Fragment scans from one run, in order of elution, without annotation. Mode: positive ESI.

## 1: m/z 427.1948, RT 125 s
175.076	105
175.117	188
176.082	99
201.121	140
211.103	103
220.062	140
229.136	123
245.098	146
246.131	101
247.129	198
265.139	999
273.068	123
291.085	107
351.120	113
401.741	115
425.141	107
425.237	125
425.295	117

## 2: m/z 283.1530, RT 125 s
81.030	141
93.067	114
107.085	114
151.149	110
167.102	125
167.139	112
203.023	125
211.116	127
219.204	151
220.201	139
223.084	178
243.092	125
243.239	161
252.244	108
265.142	180
266.147	118
281.139	127
283.150	999

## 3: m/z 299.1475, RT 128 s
75.042	216
97.068	275
99.071	212
121.090	212
198.112	359
199.096	275
217.189	212
257.084	219
257.250	936
260.077	296
271.267	376
272.080	317
272.236	310
279.122	205
287.077	230
297.115	240
297.177	216
299.152	999

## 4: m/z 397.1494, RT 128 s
123.043	333
138.067	439
139.050	473
145.057	426
169.076	333
181.081	333
187.012	393
199.105	506
209.999	366
235.094	813
251.115	493
258.085	380
271.084	366
313.153	586
327.221	333
345.148	380
395.188	539
397.149	999

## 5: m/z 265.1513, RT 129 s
99.044	92
116.068	83
127.031	73
127.072	81
166.090	379
207.104	52
209.089	76
219.148	73
221.083	24
230.125	81
245.222	43
247.110	76
249.117	91
259.125	95
263.097	81
265.154	999

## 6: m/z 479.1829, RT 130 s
133.056	116
182.059	130
185.084	310
197.083	342
209.085	999
220.070	113
223.063	112
227.092	236
228.102	115
233.087	253
251.093	726
263.096	190
281.107	454
282.116	156
307.141	107
315.130	104
317.139	201
404.154	125

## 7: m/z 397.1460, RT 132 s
95.086	132
125.097	128
139.041	203
159.073	126
185.046	265
187.144	124
195.069	132
211.096	139
235.094	126
251.128	178
275.027	126
282.184	157
352.179	165
352.214	153
354.189	134
377.177	143
395.213	283
397.146	999

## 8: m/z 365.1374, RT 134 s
99.047	559
157.130	343
167.054	994
167.073	999
167.109	415
189.143	323
211.046	297
213.100	297
238.052	292
241.041	307
243.111	348
262.074	441
272.111	302
273.091	302
309.125	338
313.095	292
313.165	364
346.154	374

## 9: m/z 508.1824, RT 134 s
98.991	360
123.050	498
187.085	253
191.075	253
233.090	283
237.084	256
242.162	283
251.093	528
251.133	999
257.105	318
265.111	260
267.125	356
277.143	337
283.997	268
292.973	264
311.134	352
325.174	352
448.105	306

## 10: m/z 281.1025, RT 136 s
98.981	142
149.128	151
167.073	207
176.080	231
185.007	129
185.080	512
189.059	127
191.031	223
194.059	126
221.080	355
232.067	194
234.084	142
235.092	223
242.987	122
259.064	124
263.090	999
279.126	122
281.099	641

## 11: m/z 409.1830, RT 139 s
106.048	87
132.110	98
160.995	75
183.110	80
211.101	87
218.146	98
230.082	104
232.128	104
233.077	75
233.169	122
245.118	98
251.109	78
257.120	96
259.089	78
266.189	101
278.150	104
407.231	117
409.187	999

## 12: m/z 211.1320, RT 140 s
95.084	423
96.089	375
99.044	306
105.036	602
105.073	380
109.064	428
109.104	317
135.080	270
139.099	544
149.059	972
150.062	285
151.113	370
163.076	344
169.117	275
177.003	370
183.080	296
192.058	365
211.130	999

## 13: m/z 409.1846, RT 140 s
149.065	106
156.100	92
161.051	90
169.091	92
187.076	89
223.086	79
229.122	71
250.056	84
289.179	97
291.135	69
302.152	81
303.095	101
357.109	86
389.207	102
390.283	80
393.129	68
407.182	127
409.183	999

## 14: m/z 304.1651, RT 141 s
118.051	184
127.078	211
132.078	170
139.030	178
159.093	189
165.088	173
174.073	184
175.121	175
188.068	373
189.124	189
200.074	259
205.099	309
206.101	326
210.084	167
225.150	178
285.135	228
287.146	401
304.162	999

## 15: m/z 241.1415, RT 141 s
84.042	687
95.042	752
99.043	999
111.083	591
115.076	634
123.113	644
133.097	666
144.100	848
159.964	612
166.098	677
167.108	687
170.117	666
179.091	569
182.044	634
197.124	720
207.096	698
223.123	956
223.200	569

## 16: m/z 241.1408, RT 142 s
97.093	59
98.103	55
99.042	61
122.101	46
141.094	74
159.140	52
165.079	79
165.168	52
166.120	39
169.137	57
181.092	86
181.169	98
182.081	78
206.190	68
207.138	46
223.138	47
223.209	47
241.143	999

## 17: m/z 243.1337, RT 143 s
84.041	416
86.098	416
100.042	287
101.054	765
119.088	402
132.102	853
137.099	460
167.105	424
183.137	265
185.073	239
185.130	243
197.134	977
207.139	999
224.214	252
225.142	340
227.125	473
234.103	323
241.145	411

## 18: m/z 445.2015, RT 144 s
149.094	46
157.094	42
176.102	41
183.092	46
193.088	44
199.111	64
200.108	45
217.121	61
218.115	49
229.121	51
231.103	74
247.132	196
265.141	999
266.146	187
285.131	46
443.210	66

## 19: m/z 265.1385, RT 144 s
91.056	224
95.086	146
131.080	180
143.082	136
148.088	170
166.129	216
183.111	158
187.116	122
193.078	199
193.102	126
205.115	143
227.073	148
236.102	168
247.135	328
248.089	284
249.103	233
249.147	156
265.136	999

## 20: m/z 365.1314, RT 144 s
152.112	109
173.125	83
183.058	93
192.098	108
211.155	106
213.047	124
213.071	98
224.097	157
225.090	109
227.144	139
237.107	87
266.122	100
267.127	91
282.181	93
305.141	109
323.232	118
349.120	85
365.131	999

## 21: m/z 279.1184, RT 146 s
92.057	147
101.058	144
114.055	159
115.035	152
121.083	149
125.087	186
149.129	154
159.101	159
166.074	169
177.076	139
201.040	137
211.068	164
224.129	149
242.142	137
243.104	174
243.128	253
261.104	214
279.118	999

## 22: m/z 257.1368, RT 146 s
83.053	999
84.080	730
87.037	887
117.084	718
121.100	785
137.058	853
138.064	999
141.085	685
156.105	752
164.143	797
165.084	988
168.154	763
202.100	752
205.048	887
205.125	808
213.077	696
239.102	876
241.200	943

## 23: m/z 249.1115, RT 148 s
159.075	287
161.110	279
165.081	262
171.078	295
175.109	400
178.081	424
185.125	362
187.059	295
190.052	295
193.108	258
212.119	279
221.046	341
221.109	245
231.097	999
233.091	275
236.228	333
237.018	279
242.043	341

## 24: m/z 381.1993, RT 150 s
98.976	100
157.126	85
164.076	95
171.950	135
187.106	191
207.133	141
207.174	89
232.169	89
265.141	126
266.998	92
305.150	136
328.187	87
363.192	522
364.182	112
367.104	126
379.166	145
379.195	145
381.201	999

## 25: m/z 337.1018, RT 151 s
86.096	47
89.056	40
161.090	71
173.127	40
175.114	50
233.119	10
237.076	43
241.053	43
247.138	28
260.094	36
273.012	40
292.158	36
294.210	47
300.134	35
314.151	50
319.121	40
335.197	33
337.103	999

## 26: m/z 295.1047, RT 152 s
106.089	320
115.037	821
117.056	256
133.049	999
145.053	818
146.068	288
153.094	274
173.052	384
188.119	352
199.063	263
205.064	281
221.195	281
234.122	252
251.141	320
259.089	551
277.093	583
293.130	295
293.226	260

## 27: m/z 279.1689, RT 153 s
86.095	999
98.028	668
99.043	398
107.043	432
139.047	412
148.085	446
149.017	493
166.085	371
173.098	608
197.092	466
203.117	392
218.105	425
232.089	466
233.159	533
243.158	560
243.211	378
245.115	446
262.221	385

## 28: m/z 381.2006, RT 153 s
102.056	85
133.044	54
139.104	54
165.062	76
181.124	75
191.064	71
207.104	64
207.131	84
213.043	55
231.123	58
239.018	53
327.173	58
335.154	71
363.184	279
364.191	67
365.187	50
379.180	121
381.199	999

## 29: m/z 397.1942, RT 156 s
139.049	395
166.973	229
175.119	225
193.104	225
200.083	219
236.141	242
237.090	215
249.109	199
254.093	219
266.153	323
280.110	193
303.121	353
306.103	251
321.136	300
373.150	219
380.228	248
395.176	307
397.191	999

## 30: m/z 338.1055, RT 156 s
93.066	371
171.062	320
191.127	352
208.991	358
210.098	314
229.117	327
230.120	521
247.155	452
251.126	773
263.055	415
273.104	339
286.147	314
293.162	383
309.121	295
314.058	402
320.190	308
320.297	327
338.106	999

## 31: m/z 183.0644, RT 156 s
95.045	556
123.036	650
123.054	587
123.086	372
125.033	148
125.050	237
140.015	291
140.055	623
141.957	309
145.007	224
155.063	748
155.076	999
159.961	215
159.981	197
165.075	282
165.095	246
165.157	215
170.063	242

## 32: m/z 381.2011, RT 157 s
132.095	341
165.058	294
165.096	251
178.078	212
188.057	199
197.075	427
203.109	351
207.046	202
257.116	437
281.132	324
293.173	238
330.030	225
346.172	202
349.231	205
363.171	999
364.185	364
379.163	304
379.183	384

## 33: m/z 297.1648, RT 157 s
95.086	102
109.063	104
111.077	82
113.089	74
125.137	81
133.065	72
186.094	88
204.115	63
223.094	75
233.119	66
257.257	145
263.086	66
279.133	184
280.151	88
286.153	91
294.117	70
295.096	112
297.163	999

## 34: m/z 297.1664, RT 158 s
83.052	78
128.070	60
175.114	78
182.098	66
193.104	65
197.080	61
199.067	103
211.061	69
211.096	120
233.223	57
237.085	106
239.118	68
261.123	68
263.114	69
279.133	130
279.160	123
295.154	213
297.165	999

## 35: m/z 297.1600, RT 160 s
93.046	169
113.981	128
134.101	119
171.138	133
185.091	151
197.057	132
207.102	144
211.079	205
225.090	156
239.124	123
241.088	423
257.251	269
277.121	160
277.145	140
278.128	193
279.138	999
295.125	279
295.152	411

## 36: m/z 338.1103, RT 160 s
135.079	361
149.138	347
155.069	258
169.085	225
179.071	263
183.097	258
185.084	384
188.139	286
197.080	291
249.120	371
256.115	249
285.150	436
294.187	267
300.181	441
320.176	319
336.149	324
336.211	230
338.111	999

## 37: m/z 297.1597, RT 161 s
107.043	219
198.998	212
225.090	341
225.111	217
226.069	305
241.097	253
250.091	199
255.249	214
256.091	175
257.249	232
263.118	181
267.114	212
278.095	227
279.101	506
280.147	250
295.108	235
295.142	413
297.158	999

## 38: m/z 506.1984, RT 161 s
151.042	200
161.110	172
163.042	177
163.072	557
201.130	179
261.113	936
264.092	179
265.140	531
267.154	300
279.121	999
279.165	249
280.125	165
291.112	182
345.130	177
417.162	210
431.176	685
431.212	214
432.183	200

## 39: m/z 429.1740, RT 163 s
133.049	165
163.061	71
167.065	105
173.096	104
179.053	136
180.043	91
191.105	73
219.102	226
221.115	120
233.118	341
234.121	168
251.126	999
252.135	209
267.118	72
268.155	115
269.142	106
279.115	143
351.175	93

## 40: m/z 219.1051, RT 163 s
96.086	18
131.084	21
157.066	17
159.043	31
159.088	17
160.046	18
161.099	47
163.081	18
174.067	84
175.085	41
177.089	22
179.110	28
186.072	19
189.092	146
192.104	28
201.091	69
201.109	36
219.106	999

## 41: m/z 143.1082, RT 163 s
97.099	552
101.074	222
101.088	127
107.076	100
125.093	449
125.107	270
126.096	161
126.844	37
127.089	166
143.104	999

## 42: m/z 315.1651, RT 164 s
123.080	108
149.062	361
199.079	245
211.075	528
213.104	94
225.089	209
225.106	248
237.092	129
241.089	125
259.115	120
279.139	999
279.194	94
280.143	331
293.040	97
296.143	132
297.153	330
298.152	226
313.146	154

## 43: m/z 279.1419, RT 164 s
92.053	196
95.091	220
127.035	269
136.070	186
165.130	282
175.080	174
206.069	166
207.160	176
211.074	230
223.068	164
226.082	164
233.086	196
233.114	186
237.086	289
243.178	203
260.133	159
267.110	166
279.146	999

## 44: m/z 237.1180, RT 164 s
97.103	88
169.059	84
174.075	212
186.063	82
189.084	154
191.125	75
195.106	105
201.095	131
218.130	69
218.153	128
219.101	999
220.095	120
220.119	44
227.166	81
237.114	239

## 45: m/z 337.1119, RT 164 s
113.959	574
121.051	945
158.988	829
163.077	542
167.073	744
177.098	648
177.996	754
183.061	553
202.114	818
223.086	585
237.096	723
245.041	542
245.147	712
269.043	553
305.108	680
314.078	829
318.113	701
335.143	999

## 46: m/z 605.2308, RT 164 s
159.079	178
165.097	191
167.064	191
178.096	120
180.107	148
181.044	152
225.066	131
226.130	157
233.102	120
251.092	295
258.177	136
263.115	127
323.159	226
325.149	122
338.153	120
347.171	161
445.188	169
605.225	999

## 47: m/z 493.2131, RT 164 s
169.081	224
181.051	332
207.091	236
211.071	263
237.089	236
247.096	258
250.114	295
251.120	411
251.150	413
253.105	399
265.131	239
267.177	249
275.090	379
277.133	812
295.131	999
296.151	337
313.146	386
332.162	268

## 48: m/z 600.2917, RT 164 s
156.073	710
183.062	305
193.063	297
237.107	329
249.113	599
261.066	281
267.137	317
268.133	325
279.120	392
283.147	341
283.184	611
293.154	290
315.162	293
325.158	400
335.143	293
337.107	345
343.155	377
445.192	999

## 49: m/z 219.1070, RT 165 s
86.104	188
103.086	182
105.080	157
131.094	176
137.074	230
141.102	170
151.039	182
159.074	254
169.057	218
174.070	854
175.074	173
186.054	327
189.093	999
190.093	436
201.086	869
201.106	460
201.144	197
202.108	200

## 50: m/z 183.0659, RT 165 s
96.936	496
97.968	409
131.087	519
155.081	260
159.969	551
159.989	999
161.974	417
165.110	417

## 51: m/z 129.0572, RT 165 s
101.066	999
113.057	187
129.057	557

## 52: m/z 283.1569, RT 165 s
85.068	114
97.101	161
99.041	112
110.071	154
129.101	115
139.085	169
145.043	110
178.960	117
180.046	129
225.119	154
237.235	129
243.230	223
249.183	166
265.139	204
265.249	202
281.146	134
281.173	191
283.154	999

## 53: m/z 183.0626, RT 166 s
111.037	83
119.092	95
159.957	244
165.082	66
165.105	130
183.060	999

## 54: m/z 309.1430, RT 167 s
137.065	40
139.048	72
181.051	47
181.112	27
203.084	30
205.083	34
209.117	28
211.094	29
217.149	32
249.114	30
249.175	29
250.104	27
263.227	27
291.150	65
293.129	27
293.173	32
307.158	107
309.141	999

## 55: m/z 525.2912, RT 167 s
95.041	117
163.055	144
179.028	126
181.045	308
185.106	150
199.070	198
219.113	310
220.127	168
251.128	113
265.126	184
281.134	169
283.157	155
325.165	123
343.119	118
440.119	131
505.264	128
510.336	118
525.298	999

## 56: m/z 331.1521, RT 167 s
149.066	488
164.078	436
181.051	431
181.114	445
189.097	507
222.052	407
237.087	999
255.106	492
259.119	739
277.117	653
285.113	544
287.129	459
295.134	762
311.127	450
312.216	497
313.127	876
313.182	743
331.157	578

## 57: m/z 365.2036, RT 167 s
109.100	468
110.075	437
123.077	587
167.080	999
168.074	437
179.053	506
190.111	456
191.070	512
201.120	518
235.165	500
253.191	462
265.124	531
287.132	456
307.177	437
328.084	424
345.153	424
363.202	481
363.229	437

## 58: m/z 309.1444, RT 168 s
95.047	30
97.107	27
113.095	34
162.056	28
167.101	27
169.085	33
171.103	27
181.131	42
189.123	30
237.034	43
249.107	35
255.106	35
266.063	29
267.089	53
291.133	55
307.124	40
307.153	146
309.142	999

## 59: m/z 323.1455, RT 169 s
155.077	51
174.073	78
179.055	67
179.072	65
181.051	191
187.153	107
197.086	55
225.113	72
247.133	80
276.164	63
277.083	55
281.149	96
283.251	62
305.133	146
307.158	99
321.134	59
321.164	59
323.146	999

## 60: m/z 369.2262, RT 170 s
116.990	85
149.092	79
161.097	87
169.121	86
171.119	91
179.081	79
193.082	91
207.135	82
219.075	86
221.122	98
333.200	98
349.172	164
351.227	155
352.224	100
367.090	106
367.171	476
367.212	766
369.226	999

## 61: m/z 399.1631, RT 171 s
95.053	102
97.063	118
139.076	101
173.092	281
175.072	168
176.073	110
177.071	99
179.066	113
181.047	104
181.085	181
201.091	231
205.081	146
221.113	197
233.115	608
234.116	216
240.151	111
251.127	999
397.228	130

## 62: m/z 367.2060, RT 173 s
107.088	49
139.049	75
151.051	59
187.092	57
218.126	50
236.138	131
242.057	48
245.140	49
287.109	59
313.179	51
319.162	68
320.154	52
347.192	79
349.189	178
351.217	55
365.133	244
365.198	119
367.204	999

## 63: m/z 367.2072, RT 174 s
99.043	73
166.083	114
175.112	72
187.073	98
191.035	72
224.106	81
243.138	73
249.104	113
251.133	80
331.133	116
341.120	80
347.204	103
349.168	81
349.205	213
351.203	122
365.138	279
365.193	315
367.204	999

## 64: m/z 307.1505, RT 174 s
97.067	73
97.100	72
102.056	103
110.072	73
163.060	98
167.066	88
181.048	217
205.123	88
206.117	126
243.179	87
249.088	72
249.150	75
270.107	76
288.173	75
291.194	80
303.178	72
305.135	138
307.148	999

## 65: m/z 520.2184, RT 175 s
123.044	51
139.040	54
163.040	112
165.053	94
247.132	142
267.153	122
275.130	284
276.127	63
277.144	84
285.072	65
293.135	495
294.135	59
303.087	243
317.102	62
427.168	90
445.184	999
446.186	327
518.232	74

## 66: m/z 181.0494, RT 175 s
97.970	46
123.084	64
139.035	70
141.962	66
162.078	59
163.110	50
171.072	34
171.137	27
181.047	999

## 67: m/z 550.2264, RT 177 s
123.045	163
241.149	130
247.132	229
267.159	813
275.126	365
279.124	108
285.073	122
293.137	959
295.153	142
303.088	261
305.136	312
307.153	239
309.144	524
445.187	999
446.196	145
447.194	168
547.214	499
548.227	246

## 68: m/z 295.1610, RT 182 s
99.041	45
112.053	39
113.095	52
135.045	46
139.048	78
165.061	39
177.045	39
181.057	57
213.188	46
223.053	45
233.079	46
234.113	41
241.087	71
275.197	57
276.129	49
276.260	66
293.139	101
295.163	999

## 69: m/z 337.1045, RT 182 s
117.091	64
121.100	62
122.029	72
146.095	63
191.071	65
205.072	56
218.161	91
235.093	55
254.143	47
289.090	47
293.061	51
303.086	49
317.212	51
321.168	47
326.141	57
335.149	90
335.185	154
337.103	999

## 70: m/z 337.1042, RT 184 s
155.039	53
155.102	52
161.060	57
172.084	50
177.125	53
183.152	59
211.151	45
219.140	53
223.102	54
235.094	60
243.101	49
265.152	49
301.159	98
317.104	83
335.104	45
335.143	95
335.184	207
337.105	999

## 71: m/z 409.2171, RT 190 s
97.058	62
123.042	54
132.079	56
133.063	50
133.100	49
181.046	88
205.087	51
251.120	61
253.117	58
317.197	49
332.197	70
335.180	65
365.192	78
365.235	63
371.205	57
375.212	71
407.204	246
409.220	999

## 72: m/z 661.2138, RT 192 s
177.054	144
181.050	999
182.053	121
199.060	72
205.085	51
209.085	51
247.054	48
291.083	55
303.082	49
319.119	180
320.128	56
325.095	67
331.116	48
335.188	60
343.098	172
347.137	64
351.190	50
498.203	60

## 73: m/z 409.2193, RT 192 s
133.106	242
156.104	138
165.124	189
170.079	159
185.127	122
219.139	130
235.072	175
235.105	159
255.093	179
275.174	177
312.168	124
317.114	189
333.225	151
367.225	124
391.191	140
407.152	138
407.204	867
409.216	999

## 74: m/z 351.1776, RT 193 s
107.047	64
149.097	79
155.070	62
156.082	101
169.089	74
211.131	116
240.140	94
243.179	62
255.137	77
260.214	64
263.112	75
271.100	63
275.015	67
333.180	126
335.238	63
349.164	246
349.198	215
351.179	999

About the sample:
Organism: Homo sapiens
Acquired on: maXis
Preparation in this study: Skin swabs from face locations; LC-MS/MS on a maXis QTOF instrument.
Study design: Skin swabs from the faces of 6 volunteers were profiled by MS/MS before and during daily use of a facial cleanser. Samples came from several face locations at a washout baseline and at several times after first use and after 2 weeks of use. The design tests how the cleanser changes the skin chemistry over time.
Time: day 1, 8 hours after first use
Treatment: Colgate facial cleanser
Material: facial skin swab
Title: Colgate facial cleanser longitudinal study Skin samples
